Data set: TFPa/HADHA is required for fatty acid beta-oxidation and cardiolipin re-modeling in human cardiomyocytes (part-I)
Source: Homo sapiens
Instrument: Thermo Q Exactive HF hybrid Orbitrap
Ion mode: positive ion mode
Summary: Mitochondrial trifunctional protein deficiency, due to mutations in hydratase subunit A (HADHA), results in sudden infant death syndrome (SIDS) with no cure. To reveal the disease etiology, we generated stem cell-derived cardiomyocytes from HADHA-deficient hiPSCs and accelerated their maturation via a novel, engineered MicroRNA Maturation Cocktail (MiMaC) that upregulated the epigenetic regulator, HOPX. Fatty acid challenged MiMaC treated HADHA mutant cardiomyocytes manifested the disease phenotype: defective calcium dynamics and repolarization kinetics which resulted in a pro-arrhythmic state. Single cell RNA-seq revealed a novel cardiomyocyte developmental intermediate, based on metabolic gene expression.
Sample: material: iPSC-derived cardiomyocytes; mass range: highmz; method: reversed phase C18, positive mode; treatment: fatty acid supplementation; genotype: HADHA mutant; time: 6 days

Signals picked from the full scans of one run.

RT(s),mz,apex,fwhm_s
346,1706.156,1.3e5,5
346,1623.166,1.1e5,4
346,1555.108,1.1e5,6
346,1980.396,8.9e4,5
346,1942.403,8.7e4,4
346,1979.903,8.6e4,7
346,1973.896,8.3e4,7
346,1957.405,8.3e4,7
346,1962.403,8.0e4,7
346,1556.621,8.0e4,4
346,1952.402,7.6e4,7
346,1956.899,7.4e4,5
346,1976.894,7.3e4,3
346,1963.892,7.0e4,10
346,1676.172,6.8e4,3
346,1637.158,6.6e4,7
346,1593.098,6.6e4,6
346,1965.894,6.5e4,5
346,1523.603,6.4e4,4
346,1991.887,6.4e4,5
346,1564.607,6.3e4,5
346,1886.862,6.0e4,5
346,1580.610,5.9e4,3
346,1630.094,4.9e4,2
346,1483.093,4.8e4,3
346,1590.610,7.8e4,5
346,1988.901,7.1e4,3
346,1569.622,7.1e4,9
346,1981.905,7.0e4,5
346,1994.396,6.4e4,5
346,1614.606,6.3e4,4
346,1970.904,5.2e4,4
346,1609.627,4.8e4,3
346,1600.619,4.2e4,3
347,1958.899,8.5e4,8
347,1977.388,5.6e4,9
347,1587.240,1.7e5,2
347,1557.129,1.4e5,3
347,1954.907,7.8e4,5
347,1979.405,6.7e4,4
